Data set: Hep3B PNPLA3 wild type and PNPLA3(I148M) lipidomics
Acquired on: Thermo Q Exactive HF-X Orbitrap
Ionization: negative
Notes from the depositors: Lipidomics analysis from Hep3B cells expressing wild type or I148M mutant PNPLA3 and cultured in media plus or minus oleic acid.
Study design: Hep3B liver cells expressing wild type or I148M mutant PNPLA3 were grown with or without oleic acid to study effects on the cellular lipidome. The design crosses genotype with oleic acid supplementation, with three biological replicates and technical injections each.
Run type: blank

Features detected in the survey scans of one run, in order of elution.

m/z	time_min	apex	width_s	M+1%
257.1760	19.97	2.3e4	13	-
646.8568	19.99	2.7e4	7	-
1310.1214	19.99	2.2e4	6	-
439.8889	19.99	1.9e4	12	-
248.9691	19.99	1.6e4	6	-
317.9653	20.00	3.1e4	23	-
692.7012	20.00	2.9e4	21	-
585.5343	20.00	2.5e4	9	-
653.6075	20.00	2.1e4	8	-
825.6326	20.02	3.5e4	14	-
570.5177	20.02	2.7e4	8	-
233.9898	20.02	2.5e4	7	-
210.9160	20.02	2.2e4	28	-
407.1688	20.03	3.7e4	12	-
722.5886	20.03	2.9e4	10	-
290.8658	20.03	2.3e4	23	-
302.8327	20.03	2.3e4	5	-
816.6071	20.05	3.2e4	46	-
328.9037	20.05	2.7e4	8	-
271.2282	20.05	2.3e4	22	-
692.8563	20.06	3.0e4	21	-
469.4261	20.06	2.6e4	40	-
226.9110	20.06	2.6e4	31	-
212.9643	20.06	2.2e4	6	-
250.1088	20.06	2.2e4	18	-
260.0358	20.08	2.1e4	12	-
285.9087	20.09	3.0e4	20	-
575.4349	20.09	2.4e4	14	-
566.9029	20.11	2.6e4	5	-
479.4473	20.11	2.4e4	10	-
752.7202	20.11	1.9e4	7	-
210.9161	20.12	3.1e4	13	-
384.9211	20.12	3.1e4	18	-
735.7242	20.12	2.8e4	11	-
474.2864	20.12	2.4e4	12	-
251.0924	20.12	2.3e4	8	-
661.6517	20.12	2.0e4	8	-
239.1288	20.14	3.1e4	14	-
541.4637	20.14	3.0e4	11	-
718.5753	20.14	2.9e4	13	-
386.9399	20.15	2.6e4	23	-
486.4230	20.15	2.1e4	22	-
823.6233	20.17	3.7e4	4	-
557.5033	20.17	3.1e4	5	-
215.1286	20.17	2.7e4	19	-
862.5947	20.17	2.6e4	7	-
285.2071	20.17	2.4e4	11	-
685.5892	20.17	2.3e4	6	-
410.9516	20.18	3.5e4	35	-
571.4762	20.18	3.1e4	25	-
758.6506	20.18	2.5e4	13	-
368.8896	20.18	2.0e4	11	-
567.5370	20.20	3.2e4	14	-
201.9404	20.20	2.5e4	11	-
229.1443	20.21	3.5e4	37	-
248.8860	20.21	3.1e4	5	-
796.5909	20.21	2.8e4	8	-
224.9989	20.21	1.7e4	6	-
243.1601	20.23	3.1e4	55	-
681.6153	20.23	3.1e4	18	-
739.7185	20.23	2.9e4	9	-
231.9248	20.23	2.5e4	10	-
250.1089	20.23	2.3e4	17	-
387.1025	20.23	2.1e4	11	-
655.6254	20.24	3.3e4	20	-
302.8309	20.24	2.6e4	9	-
247.8198	20.24	2.2e4	19	-
747.7608	20.26	3.5e4	19	-
653.6088	20.26	3.2e4	23	-
497.4585	20.26	2.9e4	11	-
364.8802	20.26	2.9e4	32	-
546.9261	20.26	1.8e4	6	-
330.0362	20.27	3.5e4	16	-
412.3877	20.27	2.6e4	32	-
615.5029	20.29	3.5e4	27	-
613.5664	20.29	2.7e4	6	-
499.4182	20.29	2.6e4	36	-
203.9286	20.29	2.4e4	11	-
326.9741	20.29	2.2e4	7	-
646.8568	20.29	2.1e4	5	-
816.6070	20.30	3.2e4	11	-
621.4756	20.30	2.7e4	12	-
540.9058	20.32	2.5e4	9	-
215.0924	20.32	2.3e4	7	-
272.0196	20.32	2.0e4	13	-
280.8985	20.33	3.7e4	26	-
371.9012	20.33	3.3e4	56	-
661.6510	20.33	3.0e4	14	-
352.9879	20.33	3.0e4	19	-
471.3872	20.33	3.0e4	13	-
718.5752	20.35	3.1e4	18	-
229.0899	20.35	2.6e4	6	-
521.4942	20.35	2.0e4	12	-
204.0411	20.36	2.8e4	28	-
507.4783	20.36	1.7e4	7	-
758.6500	20.38	2.7e4	10	-
541.4635	20.39	3.2e4	6	-
575.4354	20.39	3.1e4	13	-
493.4630	20.41	3.1e4	18	-
277.1446	20.41	2.7e4	32	-
212.9988	20.41	2.4e4	14	-
724.6889	20.41	2.4e4	4	-
369.9650	20.41	2.1e4	4	-
333.9382	20.42	3.0e4	32	-
317.9513	20.42	2.4e4	16	-
1045.8600	20.44	2.8e4	9	-
723.6266	20.45	2.9e4	10	-
761.7761	20.45	2.8e4	11	-
229.1079	20.45	2.6e4	12	-
225.0075	20.45	1.8e4	8	-
570.5178	20.47	3.4e4	16	-
367.9608	20.47	2.9e4	28	-
230.9859	20.47	2.8e4	17	-
566.9023	20.47	2.7e4	13	-
701.6150	20.47	2.4e4	20	-
248.9691	20.47	1.6e4	5	-
595.5683	20.48	3.0e4	8	-
733.5660	20.48	2.5e4	11	-
299.2594	20.48	2.3e4	16	-
633.6196	20.49	3.5e4	57	-
623.5992	20.49	3.2e4	5	-
203.9285	20.49	3.1e4	7	-
484.4455	20.51	2.7e4	10	-
430.9279	20.51	2.6e4	14	-
317.9654	20.51	2.3e4	23	-
472.9181	20.51	1.6e4	9	-
722.5895	20.52	3.5e4	13	-
659.4540	20.52	3.4e4	7	-
212.9646	20.52	2.5e4	11	-
204.0408	20.54	2.3e4	5	-
288.9364	20.54	1.9e4	10	-
464.9551	20.54	1.8e4	8	-
673.4700	20.54	1.8e4	7	-
624.8679	20.55	3.8e4	14	-
216.9806	20.55	3.1e4	12	-
239.1288	20.55	2.3e4	23	-
201.9402	20.55	2.2e4	20	-
683.6560	20.57	3.7e4	15	-
364.8802	20.57	3.6e4	19	-
615.5031	20.57	3.5e4	32	-
486.0032	20.57	3.5e4	29	-
271.2278	20.57	2.7e4	5	-
581.1383	20.57	2.6e4	16	-
1142.8460	20.58	3.1e4	27	-
215.0046	20.58	2.7e4	28	-
688.9576	20.60	3.5e4	84	-
595.5682	20.60	3.1e4	9	-
724.6894	20.61	3.5e4	10	-
229.0900	20.61	2.7e4	17	-
653.6093	20.61	1.9e4	7	-
643.4599	20.63	2.6e4	5	-
465.4313	20.63	2.5e4	31	-
621.4746	20.64	3.3e4	13	-
800.6116	20.66	3.1e4	16	-
575.4355	20.66	2.5e4	19	-
243.9466	20.66	2.0e4	10	-
427.3792	20.70	2.4e4	7	-
687.4857	20.72	3.1e4	10	-
546.9264	20.72	3.1e4	7	-
226.9846	20.72	2.9e4	9	-
547.4038	20.72	2.5e4	5	-
330.0362	20.72	2.3e4	18	-
1097.8608	20.73	3.6e4	6	-
633.6190	20.73	2.5e4	10	-
280.8985	20.73	2.2e4	11	-
210.9161	20.75	3.3e4	37	-
720.7327	20.75	3.1e4	16	-
302.8309	20.75	3.1e4	20	-
272.0195	20.75	3.0e4	21	-
274.0877	20.75	2.9e4	6	-
522.9147	20.75	2.5e4	11	-
707.6925	20.77	3.5e4	12	-
233.1544	20.77	2.8e4	7	-
243.1601	20.77	2.7e4	13	-
250.1088	20.77	2.6e4	14	-
212.9646	20.77	2.4e4	16	-
245.9006	20.77	1.9e4	13	-
229.1080	20.79	3.2e4	27	-
566.9030	20.79	3.0e4	4	-
226.9110	20.79	2.7e4	19	-
520.9326	20.79	2.4e4	8	-
326.1876	20.80	3.3e4	22	-
645.1504	20.80	3.0e4	8	-
369.9651	20.80	2.9e4	10	-
317.9652	20.80	2.7e4	11	-
429.3569	20.80	2.6e4	9	-
242.4977	20.80	2.5e4	6	-
862.5945	20.82	2.3e4	7	-
672.8599	20.83	3.6e4	37	-
1142.8480	20.83	2.7e4	5	-
1044.8558	20.85	3.6e4	22	-
1013.8778	20.85	3.2e4	19	-
230.9859	20.85	3.1e4	8	-
779.7483	20.85	2.9e4	7	-
556.8813	20.85	2.8e4	10	-
560.4431	20.85	2.6e4	19	-
613.5663	20.86	3.3e4	26	-
535.4347	20.86	2.1e4	7	-
407.1689	20.88	3.5e4	37	-
734.7484	20.88	3.1e4	4	-
215.1285	20.88	3.1e4	17	-
825.6311	20.88	2.8e4	10	-
275.0765	20.88	2.5e4	14	-
513.4331	20.89	3.8e4	71	-
705.5747	20.89	3.4e4	31	-
686.5088	20.89	2.9e4	12	-
430.9280	20.89	2.7e4	22	-
271.2278	20.89	2.4e4	7	-
248.9692	20.89	2.3e4	11	-
355.3220	20.89	2.0e4	9	-
412.3879	20.91	3.2e4	38	-
543.4448	20.91	2.7e4	10	-
247.8194	20.91	2.5e4	12	-
243.1236	20.91	2.1e4	13	-
621.4750	20.92	3.7e4	29	-
792.8608	20.92	3.5e4	18	-
441.3952	20.92	2.6e4	13	-
661.6511	20.92	2.6e4	6	-
212.9989	20.92	2.1e4	6	-
228.9633	20.92	1.8e4	10	-
1018.8401	20.94	3.8e4	60	-
290.8655	20.94	3.6e4	11	-
775.7917	20.94	3.0e4	5	-
317.9515	20.94	3.0e4	4	-
800.6119	20.95	3.6e4	9	-
659.4542	20.95	3.3e4	25	-
497.4583	20.95	3.0e4	20	-
231.9248	20.95	2.9e4	8	-
280.8983	20.95	2.6e4	22	-
532.4116	20.95	2.4e4	7	-
643.5344	20.95	2.3e4	11	-
1142.8466	20.97	3.4e4	11	-
226.9847	20.97	3.1e4	15	-
458.3917	20.98	3.8e4	14	-
723.6258	20.98	3.2e4	15	-
230.9860	20.98	3.1e4	11	-
520.9326	20.98	3.1e4	7	-
429.3572	20.98	2.8e4	19	-
302.8278	20.98	2.5e4	7	-
675.6668	20.98	2.2e4	11	-
672.8600	21.00	3.6e4	9	-
658.4775	21.00	3.6e4	23	-
313.2386	21.00	3.0e4	11	-
464.9552	21.00	3.0e4	6	-
326.9745	21.00	2.5e4	5	-
691.5545	21.00	2.0e4	4	-
1141.8419	21.01	3.7e4	15	-
386.9398	21.01	2.6e4	28	-
681.6149	21.03	3.7e4	39	-
456.4142	21.03	3.2e4	9	-
471.3872	21.04	3.2e4	38	-
803.8240	21.04	2.9e4	23	-
598.5497	21.05	3.3e4	12	-
557.5031	21.05	3.0e4	32	-
314.1123	21.05	2.6e4	13	-
302.8320	21.07	3.7e4	90	-
243.1602	21.07	3.3e4	37	-
271.2280	21.07	3.0e4	20	-
469.4262	21.07	2.9e4	17	-
204.0410	21.07	2.6e4	30	-
317.9652	21.07	2.6e4	11	-
248.9764	21.08	3.0e4	13	-
549.5258	21.08	2.6e4	8	-
304.9145	21.08	2.5e4	8	-
1008.9007	21.10	3.1e4	8	-
556.8812	21.10	3.0e4	5	-
226.9112	21.10	2.8e4	8	-
782.6104	21.11	3.2e4	15	-
207.0884	21.11	3.1e4	27	-
313.2389	21.11	2.9e4	6	-
638.5933	21.13	3.4e4	31	-
458.3916	21.13	3.1e4	6	-
627.5393	21.13	2.5e4	8	-
233.9359	21.13	2.1e4	8	-
302.8273	21.14	3.1e4	6	-
623.5993	21.14	2.5e4	12	-
1097.8606	21.17	3.8e4	16	-
624.8687	21.17	3.7e4	14	-
707.6921	21.17	3.4e4	22	-
687.4850	21.17	3.2e4	5	-
775.7912	21.17	3.1e4	12	-
328.9038	21.19	3.1e4	6	-
651.6578	21.19	2.4e4	5	-
430.9272	21.20	3.3e4	17	-
479.4468	21.20	2.5e4	32	-
216.9806	21.22	3.5e4	37	-
484.4456	21.22	3.3e4	7	-
257.1760	21.22	2.9e4	12	-
288.8651	21.22	2.9e4	7	-
437.4002	21.22	1.9e4	5	-
720.7329	21.23	3.3e4	21	-
226.9847	21.23	3.2e4	13	-
581.1385	21.23	2.7e4	7	-
314.1126	21.23	2.2e4	8	-
451.4158	21.23	2.1e4	5	-
471.3873	21.25	3.4e4	5	-
520.9327	21.25	3.4e4	7	-
792.8609	21.25	3.3e4	15	-
566.9021	21.25	2.8e4	10	-
203.9286	21.25	2.2e4	8	-
364.8802	21.26	3.3e4	39	-
735.7236	21.26	3.2e4	25	-
317.9654	21.26	2.6e4	6	-
299.2592	21.26	2.3e4	10	-
298.9571	21.26	2.3e4	13	-
627.5385	21.28	3.5e4	14	-
367.9607	21.28	3.5e4	97	-
260.0358	21.29	2.9e4	25	-
260.9163	21.29	2.5e4	5	-
229.1444	21.29	2.4e4	19	-
705.5747	21.31	3.2e4	20	-
613.5661	21.31	2.9e4	13	-
469.9131	21.31	2.6e4	12	-
229.1079	21.32	3.8e4	10	-
672.8592	21.32	3.7e4	9	-
355.3219	21.32	2.5e4	13	-
386.9396	21.32	2.3e4	5	-
1080.8625	21.34	3.3e4	7	-
352.9878	21.34	3.0e4	6	-
441.4232	21.34	1.9e4	6	-
599.5074	21.35	3.3e4	20	-
215.0046	21.35	3.3e4	14	-
469.4259	21.35	3.2e4	9	-
841.6280	21.38	3.3e4	10	-
507.4782	21.38	2.9e4	17	-
774.6455	21.40	2.9e4	18	-
201.9403	21.40	2.2e4	4	-
831.6478	21.41	3.0e4	13	-
313.2386	21.41	2.9e4	18	-
317.9653	21.41	2.6e4	8	-
371.9012	21.43	3.6e4	41	-
686.5093	21.44	3.7e4	19	-
823.6242	21.44	3.0e4	10	-
522.9145	21.44	2.7e4	8	-
456.4143	21.46	3.6e4	16	-
593.4433	21.46	3.0e4	17	-
782.6107	21.46	2.6e4	6	-
326.1877	21.47	3.5e4	77	-
465.4316	21.47	3.4e4	13	-
651.6304	21.47	2.9e4	12	-
815.5640	21.49	3.8e4	26	-
735.7233	21.49	3.4e4	8	-
230.9860	21.49	3.4e4	25	-
595.5682	21.49	2.8e4	14	-
693.6509	21.50	2.6e4	6	-
501.4415	21.50	2.5e4	5	-
340.2035	21.50	2.4e4	7	-
645.1507	21.50	2.3e4	11	-
352.9880	21.52	3.5e4	17	-
643.5344	21.52	3.0e4	19	-
257.1762	21.52	2.3e4	11	-
299.2591	21.53	3.6e4	38	-
585.3431	21.53	3.0e4	8	-
308.9161	21.53	2.7e4	8	-
386.9396	21.55	3.7e4	16	-
803.8229	21.55	3.3e4	14	-
763.7534	21.55	2.3e4	6	-
825.6323	21.58	3.2e4	17	-
581.1381	21.58	3.2e4	11	-
687.4856	21.59	3.4e4	14	-
298.9573	21.59	2.5e4	16	-
1142.8449	21.61	2.7e4	20	-
469.4262	21.63	3.5e4	18	-
226.9847	21.63	3.5e4	15	-
543.4446	21.63	3.3e4	14	-
711.6876	21.63	3.2e4	6	-
718.5750	21.63	2.9e4	14	-
705.5743	21.63	2.7e4	15	-
701.6157	21.64	3.2e4	7	-
439.8886	21.64	3.0e4	13	-
362.9411	21.64	2.8e4	10	-
831.6471	21.65	3.1e4	15	-
437.4001	21.65	3.1e4	10	-
210.9159	21.65	3.0e4	15	-
229.1081	21.65	2.8e4	9	-
520.9326	21.67	3.7e4	25	-
585.3439	21.67	3.4e4	6	-
613.5663	21.67	3.1e4	11	-
770.9616	21.67	3.0e4	8	-
773.8125	21.70	3.3e4	9	-
497.4205	21.70	3.0e4	7	-
456.4143	21.70	2.9e4	9	-
302.8268	21.70	2.6e4	12	-
233.9358	21.70	2.3e4	18	-
290.8657	21.72	3.8e4	51	-
297.1621	21.72	3.5e4	141	-
735.7235	21.72	3.4e4	16	-
549.5251	21.72	2.5e4	9	-
742.9231	21.73	3.1e4	12	-
317.9655	21.73	2.9e4	19	-
483.4698	21.73	2.6e4	6	-
722.5886	21.73	2.6e4	10	-
774.6451	21.75	3.4e4	5	-
1030.8749	21.75	3.3e4	24	-
522.9150	21.75	3.0e4	7	-
271.2279	21.75	2.3e4	8	-
717.7495	21.76	3.5e4	17	-
230.9860	21.76	3.2e4	12	-
313.2384	21.78	2.8e4	10	-
362.8756	21.78	2.4e4	13	-
